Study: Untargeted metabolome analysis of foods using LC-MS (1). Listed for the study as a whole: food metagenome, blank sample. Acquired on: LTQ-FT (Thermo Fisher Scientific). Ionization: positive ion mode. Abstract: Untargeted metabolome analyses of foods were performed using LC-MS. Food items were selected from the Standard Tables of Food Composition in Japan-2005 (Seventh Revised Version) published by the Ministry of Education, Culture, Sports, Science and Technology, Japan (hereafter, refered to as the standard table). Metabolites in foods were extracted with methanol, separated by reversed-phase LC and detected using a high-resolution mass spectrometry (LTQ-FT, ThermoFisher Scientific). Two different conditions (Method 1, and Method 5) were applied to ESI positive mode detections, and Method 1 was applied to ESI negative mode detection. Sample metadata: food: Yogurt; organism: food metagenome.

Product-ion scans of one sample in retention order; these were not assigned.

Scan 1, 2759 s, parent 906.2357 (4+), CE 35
- ++ (5 to 20%): 985.202 1067.009 1131.135 1963.755
- +++ (20 to 50%): 1797.978 1912.767 1925.685 1932.267 1961.034 1966.232 1969.413 1992.392
- ++++ (over 50%): 1094.849 1195.549

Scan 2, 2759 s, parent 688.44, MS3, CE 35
- ++ (5 to 20%): 251.241 347.304 364.487 438.306 450.368 461.410 546.376 653.273 670.595
- +++ (20 to 50%): 365.261 575.471 660.438
- ++++ (over 50%): 478.395 671.574

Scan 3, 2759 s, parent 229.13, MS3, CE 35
- + (up to 5%): 70.686 86.011 212.247
- ++ (5 to 20%): 131.990 146.423 210.721 211.386
- +++ (20 to 50%): 183.143
- ++++ (over 50%): 69.924

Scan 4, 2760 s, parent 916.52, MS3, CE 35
- ++ (5 to 20%): 478.367 565.380 593.378 607.412 666.564 688.429 689.496 774.300 881.609 898.576
- +++ (20 to 50%): 803.514
- ++++ (over 50%): 706.415 888.656 899.567

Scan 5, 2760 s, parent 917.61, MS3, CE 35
- ++ (5 to 20%): 590.251 688.029 688.860 690.517 775.367 786.410
- +++ (20 to 50%): 607.897 803.819 899.420
- ++++ (over 50%): 706.356 707.520 804.532 889.551 900.621

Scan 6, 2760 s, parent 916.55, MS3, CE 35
- ++ (5 to 20%): 478.375 593.206 607.436 666.561 689.491 774.327 787.572 803.090 881.521 898.559
- +++ (20 to 50%): 803.698 899.542
- ++++ (over 50%): 706.540 888.648

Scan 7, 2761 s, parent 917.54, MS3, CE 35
- ++ (5 to 20%): 478.293 608.491 690.395 779.625 786.727 803.685
- +++ (20 to 50%): 689.459 804.634 888.613 889.668 899.770
- ++++ (over 50%): 706.462 707.502 900.692

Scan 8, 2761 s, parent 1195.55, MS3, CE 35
- +++ (20 to 50%): 655.191 838.265 892.947 1006.766
- ++++ (over 50%): 594.481 1037.784 1055.774 1128.276 1173.130

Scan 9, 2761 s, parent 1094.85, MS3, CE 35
- +++ (20 to 50%): 842.018 849.607 1005.220 1031.721
- ++++ (over 50%): 673.567 896.657 987.151 1001.218 1019.427 1024.749 1045.770 1047.076 1051.223 1057.064

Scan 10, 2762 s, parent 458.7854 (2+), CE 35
- + (up to 5%): 384.754 436.056 478.357
- ++ (5 to 20%): 449.933 689.453
- +++ (20 to 50%): 229.147 393.385
- ++++ (over 50%): 688.456

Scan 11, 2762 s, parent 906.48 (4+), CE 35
- ++ (5 to 20%): 829.822 985.527 1067.060 1130.943 1867.895
- +++ (20 to 50%): 1195.233 1911.175 1911.834 1984.612 1999.187
- ++++ (over 50%): 1094.696 1195.870 1963.208 1987.833

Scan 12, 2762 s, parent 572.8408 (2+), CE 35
- + (up to 5%): 550.154 552.447 593.389
- ++ (5 to 20%): 229.236 507.356 563.902 706.418
- +++ (20 to 50%): 917.583
- ++++ (over 50%): 916.535
